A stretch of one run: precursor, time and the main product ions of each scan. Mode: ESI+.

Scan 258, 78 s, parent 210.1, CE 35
209.6 (999)

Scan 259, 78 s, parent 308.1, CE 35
289.8 (999)

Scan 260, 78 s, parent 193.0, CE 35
174.6 (999)

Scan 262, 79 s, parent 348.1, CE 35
347.6 (999)

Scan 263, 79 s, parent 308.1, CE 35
307.7 (999)

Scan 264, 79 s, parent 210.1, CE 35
206.9 (999)

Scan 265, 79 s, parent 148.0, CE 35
147.6 (999)

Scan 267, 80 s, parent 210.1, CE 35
209.5 (999)

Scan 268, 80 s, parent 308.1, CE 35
132.8 (61), 289.8 (999)

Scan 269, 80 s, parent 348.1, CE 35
347.7 (999)

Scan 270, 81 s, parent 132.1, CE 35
131.7 (999)

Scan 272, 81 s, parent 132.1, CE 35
131.6 (999)

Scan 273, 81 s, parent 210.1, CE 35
209.5 (999)

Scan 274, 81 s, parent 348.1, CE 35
311.9 (502), 313.1 (999)

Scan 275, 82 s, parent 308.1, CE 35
290.9 (999)

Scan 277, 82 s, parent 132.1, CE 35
131.7 (999)

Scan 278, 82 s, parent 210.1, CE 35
209.5 (999)

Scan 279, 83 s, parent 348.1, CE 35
135.9 (51), 286.7 (46), 329.7 (999), 330.7 (485)

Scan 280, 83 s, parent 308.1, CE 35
289.9 (999)

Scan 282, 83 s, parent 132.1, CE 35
131.6 (999)

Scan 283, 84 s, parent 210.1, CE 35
174.8 (999)

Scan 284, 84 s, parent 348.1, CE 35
135.9 (581), 233.7 (340), 262.9 (144), 312.7 (507), 329.9 (999), 341.4 (215)

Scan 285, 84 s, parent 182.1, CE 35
181.7 (999)

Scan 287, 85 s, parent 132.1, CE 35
131.6 (999)

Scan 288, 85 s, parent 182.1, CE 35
181.7 (999)

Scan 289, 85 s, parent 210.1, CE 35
209.5 (999)

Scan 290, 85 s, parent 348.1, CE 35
347.7 (999)

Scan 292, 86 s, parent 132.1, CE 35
131.6 (999)

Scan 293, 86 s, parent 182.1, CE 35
181.5 (999)

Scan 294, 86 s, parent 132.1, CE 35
132.5 (999)

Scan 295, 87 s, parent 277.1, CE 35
114.5 (999)

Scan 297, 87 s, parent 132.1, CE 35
131.6 (999)

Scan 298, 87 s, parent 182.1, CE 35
181.6 (999)

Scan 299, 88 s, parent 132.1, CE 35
132.6 (999)

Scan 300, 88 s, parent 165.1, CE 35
164.7 (999)

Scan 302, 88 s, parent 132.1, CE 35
131.6 (999)

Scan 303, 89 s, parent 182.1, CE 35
164.8 (999)

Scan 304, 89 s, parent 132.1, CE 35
132.5 (999)

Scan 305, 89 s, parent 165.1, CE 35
164.7 (999)

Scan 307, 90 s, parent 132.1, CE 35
131.5 (999)

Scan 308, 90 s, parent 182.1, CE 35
181.5 (999)

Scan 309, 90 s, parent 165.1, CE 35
146.8 (1), 164.7 (999)

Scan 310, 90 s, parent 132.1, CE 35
132.6 (999)

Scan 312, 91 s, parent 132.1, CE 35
131.6 (999)

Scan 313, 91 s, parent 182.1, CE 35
181.6 (999)

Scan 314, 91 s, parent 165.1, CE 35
164.1 (30), 164.7 (999)

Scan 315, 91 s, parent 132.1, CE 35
132.5 (999)

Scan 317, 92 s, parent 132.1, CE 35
131.5 (999)

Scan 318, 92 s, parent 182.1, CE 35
181.6 (999)

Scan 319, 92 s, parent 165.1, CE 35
164.7 (999)

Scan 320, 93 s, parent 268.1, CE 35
267.7 (999)

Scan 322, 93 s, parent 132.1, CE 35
131.6 (999)

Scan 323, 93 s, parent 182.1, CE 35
165.9 (999)

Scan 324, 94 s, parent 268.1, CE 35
267.6 (999)

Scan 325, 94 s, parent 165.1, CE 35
147.0 (1), 164.7 (999)

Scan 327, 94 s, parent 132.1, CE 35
131.6 (999)

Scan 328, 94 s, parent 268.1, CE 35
267.6 (999)

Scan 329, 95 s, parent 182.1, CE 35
181.6 (999)

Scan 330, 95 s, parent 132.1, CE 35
132.6 (999)

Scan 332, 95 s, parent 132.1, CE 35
131.6 (999)

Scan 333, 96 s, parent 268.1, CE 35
267.6 (999)

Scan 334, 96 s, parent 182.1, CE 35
181.6 (999)

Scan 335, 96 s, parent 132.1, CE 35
132.6 (999)

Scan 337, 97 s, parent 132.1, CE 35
131.6 (999)

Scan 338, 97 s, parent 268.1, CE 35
136.9 (459), 265.9 (999)

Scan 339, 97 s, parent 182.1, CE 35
181.6 (999)

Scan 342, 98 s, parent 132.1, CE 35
131.6 (999)

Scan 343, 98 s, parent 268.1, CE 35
267.6 (999), 268.6 (27)

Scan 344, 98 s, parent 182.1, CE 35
164.8 (999)

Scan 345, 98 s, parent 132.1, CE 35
132.5 (999)

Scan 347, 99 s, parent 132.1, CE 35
131.6 (999)

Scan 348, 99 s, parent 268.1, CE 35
267.7 (999)

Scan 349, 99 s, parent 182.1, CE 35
181.6 (999)

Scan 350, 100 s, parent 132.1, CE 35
132.6 (999)

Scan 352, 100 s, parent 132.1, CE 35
131.6 (999)

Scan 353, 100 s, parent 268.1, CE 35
223.0 (999)

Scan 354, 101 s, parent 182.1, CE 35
133.0 (999)

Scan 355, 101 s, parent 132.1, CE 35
132.6 (999)

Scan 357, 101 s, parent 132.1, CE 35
131.6 (999)

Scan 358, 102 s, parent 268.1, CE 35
250.7 (999)

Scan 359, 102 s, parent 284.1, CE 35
151.6 (999)

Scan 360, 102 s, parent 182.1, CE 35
165.9 (999)

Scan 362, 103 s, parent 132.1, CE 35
131.7 (999)

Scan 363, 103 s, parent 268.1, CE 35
226.8 (999)

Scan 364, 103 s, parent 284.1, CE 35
151.6 (999)

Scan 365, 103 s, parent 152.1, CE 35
134.9 (999)

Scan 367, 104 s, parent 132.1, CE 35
124.9 (999)

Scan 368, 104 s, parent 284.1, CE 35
151.7 (999)

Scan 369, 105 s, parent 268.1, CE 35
250.1 (999), 250.8 (590)

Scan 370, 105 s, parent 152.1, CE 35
151.7 (999), 152.5 (45)

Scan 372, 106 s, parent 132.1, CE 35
131.6 (999)

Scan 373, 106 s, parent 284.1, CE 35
151.7 (999)

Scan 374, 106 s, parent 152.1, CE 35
124.9 (1), 151.7 (999)

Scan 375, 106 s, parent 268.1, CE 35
249.8 (999)

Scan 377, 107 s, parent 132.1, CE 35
130.0 (999)

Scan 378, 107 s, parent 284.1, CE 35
151.6 (999)

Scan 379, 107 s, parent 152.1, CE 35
151.6 (999), 152.5 (53)

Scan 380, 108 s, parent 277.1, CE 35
114.6 (999)

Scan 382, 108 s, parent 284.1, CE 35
151.7 (999)

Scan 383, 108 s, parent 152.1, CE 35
143.0 (999)

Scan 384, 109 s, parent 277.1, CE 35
114.6 (999)

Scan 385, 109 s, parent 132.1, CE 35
131.7 (999)

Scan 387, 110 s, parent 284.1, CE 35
151.6 (999)

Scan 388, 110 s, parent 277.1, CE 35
114.5 (999)

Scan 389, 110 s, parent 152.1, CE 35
105.9 (999)

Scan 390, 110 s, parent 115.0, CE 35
114.6 (999)

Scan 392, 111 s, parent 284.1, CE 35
151.6 (999)

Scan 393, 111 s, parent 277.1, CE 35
114.6 (999)

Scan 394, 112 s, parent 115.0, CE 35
114.6 (999)

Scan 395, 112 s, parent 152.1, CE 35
151.6 (999), 152.5 (41)

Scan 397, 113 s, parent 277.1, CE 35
114.5 (999)

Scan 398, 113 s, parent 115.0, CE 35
97.9 (999), 111.0 (425)

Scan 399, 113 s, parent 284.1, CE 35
151.6 (999)

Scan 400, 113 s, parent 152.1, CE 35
151.6 (999), 152.5 (61)

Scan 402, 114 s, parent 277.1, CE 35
114.6 (999)

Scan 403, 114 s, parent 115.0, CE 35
114.6 (999)

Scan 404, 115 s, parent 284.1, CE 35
151.6 (999)

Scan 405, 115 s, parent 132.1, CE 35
131.6 (999)

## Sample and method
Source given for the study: Solanum lycopersicum
MS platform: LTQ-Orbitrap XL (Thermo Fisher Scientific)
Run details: ecotype: Micro-Tom; dev stage: stage 4 fruit; tissue: fruit
Dataset: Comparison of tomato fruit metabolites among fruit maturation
